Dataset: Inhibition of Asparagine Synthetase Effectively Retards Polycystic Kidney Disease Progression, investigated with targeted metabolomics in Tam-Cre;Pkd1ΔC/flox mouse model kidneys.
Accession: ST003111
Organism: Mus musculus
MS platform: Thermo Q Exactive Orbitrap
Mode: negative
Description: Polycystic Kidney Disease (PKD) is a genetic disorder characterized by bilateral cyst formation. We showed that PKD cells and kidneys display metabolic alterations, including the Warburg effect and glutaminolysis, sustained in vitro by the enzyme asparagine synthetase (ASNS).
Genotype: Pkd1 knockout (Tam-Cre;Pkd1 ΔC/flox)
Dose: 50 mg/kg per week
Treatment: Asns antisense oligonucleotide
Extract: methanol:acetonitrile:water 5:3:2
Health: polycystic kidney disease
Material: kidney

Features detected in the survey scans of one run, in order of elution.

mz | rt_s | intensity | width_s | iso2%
393.287 | 160 | 7.3e4 | 4 | -
96.009 | 160 | 6.1e4 | 5 | -
169.087 | 160 | 5.8e4 | 3 | -
849.565 | 160 | 5.6e4 | 3 | -
558.402 | 160 | 5.4e4 | 2 | -
160.937 | 160 | 1.2e5 | 2 | -
744.527 | 160 | 6.7e4 | 4 | -
369.268 | 160 | 5.9e4 | 2 | -
136.863 | 160 | 1.4e5 | 1 | -
196.029 | 160 | 9.3e4 | 6 | -
443.260 | 160 | 7.3e4 | 1 | -
761.496 | 160 | 6.5e4 | 5 | -
160.943 | 160 | 5.5e4 | 4 | -
297.153 | 161 | 5.4e5 | 37 | -
747.518 | 161 | 5.3e5 | 11 | -
99.926 | 161 | 2.8e5 | 13 | -
94.981 | 161 | 2.6e5 | 65 | -
98.618 | 161 | 2.6e5 | 3 | -
799.549 | 161 | 2.5e5 | 3 | -
791.542 | 161 | 1.7e5 | 6 | -
367.270 | 161 | 1.5e5 | 31 | -
221.390 | 161 | 1.4e5 | 4 | -
443.302 | 161 | 1.1e5 | 1 | -
740.522 | 161 | 1.0e5 | 4 | -
266.151 | 161 | 8.5e4 | 7 | -
710.476 | 161 | 8.4e4 | 3 | -
221.640 | 161 | 7.2e4 | 4 | -
808.548 | 161 | 6.4e4 | 2 | -
654.462 | 161 | 6.4e4 | 7 | -
194.906 | 161 | 6.2e4 | 3 | -
761.534 | 161 | 5.6e4 | 4 | -
791.515 | 161 | 5.5e4 | 4 | -
78.919 | 161 | 5.6e5 | 4 | -
136.863 | 161 | 1.7e5 | 1 | -
231.087 | 161 | 1.4e5 | 14 | -
171.066 | 161 | 1.1e5 | 5 | -
161.046 | 161 | 9.2e4 | 2 | -
309.174 | 161 | 8.1e4 | 16 | -
203.056 | 161 | 7.8e4 | 15 | -
180.034 | 161 | 3.0e5 | 68 | -
777.625 | 161 | 1.9e5 | 1 | -
737.476 | 161 | 1.2e5 | 5 | -
777.508 | 161 | 8.5e4 | 4 | -
145.051 | 161 | 8.0e4 | 10 | -
538.377 | 161 | 7.7e4 | 15 | -
135.971 | 161 | 6.0e4 | 2 | -
146.035 | 161 | 5.7e4 | 3 | -
74.025 | 161 | 5.5e4 | 2 | -
339.209 | 161 | 4.9e5 | 1 | 32
701.594 | 161 | 4.8e5 | 4 | -
299.259 | 161 | 1.4e5 | 2 | -
399.221 | 161 | 1.0e5 | 1 | -
569.329 | 161 | 9.2e4 | 11 | -
70.392 | 161 | 8.4e4 | 1 | -
279.127 | 161 | 7.2e4 | 2 | -
641.090 | 161 | 6.0e4 | 4 | -
82.954 | 161 | 5.9e4 | 3 | -
80.917 | 162 | 5.7e5 | 11 | -
720.490 | 162 | 1.7e5 | 3 | -
693.471 | 162 | 1.6e5 | 3 | -
248.582 | 162 | 1.4e5 | 3 | -
323.190 | 162 | 8.6e4 | 2 | -
655.457 | 162 | 8.6e4 | 2 | -
723.497 | 162 | 8.2e4 | 9 | -
430.216 | 162 | 7.4e4 | 4 | -
243.124 | 162 | 6.4e4 | 11 | -
136.863 | 162 | 2.2e5 | 2 | -
137.987 | 162 | 7.6e4 | 24 | -
418.299 | 162 | 7.3e4 | 6 | -
291.200 | 162 | 6.3e4 | 4 | -
174.049 | 162 | 5.4e4 | 8 | -
265.148 | 163 | 5.5e5 | 67 | -
719.487 | 163 | 4.5e5 | 3 | -
88.004 | 163 | 3.9e5 | 36 | -
465.084 | 163 | 2.1e5 | 1 | -
912.569 | 163 | 1.2e5 | 12 | -
744.498 | 163 | 8.8e4 | 12 | -
241.108 | 163 | 8.7e4 | 14 | -
521.387 | 163 | 8.0e4 | 18 | -
763.492 | 163 | 8.0e4 | 6 | -
704.568 | 163 | 7.7e4 | 2 | -
525.201 | 163 | 7.3e4 | 8 | -
453.395 | 163 | 7.3e4 | 1 | -
136.893 | 163 | 7.1e4 | 4 | -
395.293 | 163 | 7.0e4 | 6 | -
329.249 | 163 | 5.9e5 | 2 | -
160.937 | 163 | 1.5e5 | 2 | -
443.260 | 163 | 7.4e4 | 11 | -
854.591 | 163 | 5.3e4 | 4 | -
236.096 | 163 | 3.3e5 | 56 | -
534.354 | 163 | 1.2e5 | 11 | -
159.030 | 163 | 6.8e4 | 12 | -
445.336 | 163 | 6.8e4 | 8 | -
535.413 | 163 | 2.4e5 | 21 | -
366.221 | 163 | 9.2e4 | 2 | -
747.565 | 163 | 8.8e4 | 2 | -
389.342 | 163 | 8.7e4 | 2 | -
461.349 | 163 | 7.5e4 | 6 | -
852.573 | 163 | 7.3e4 | 4 | -
725.995 | 163 | 6.6e4 | 3 | -
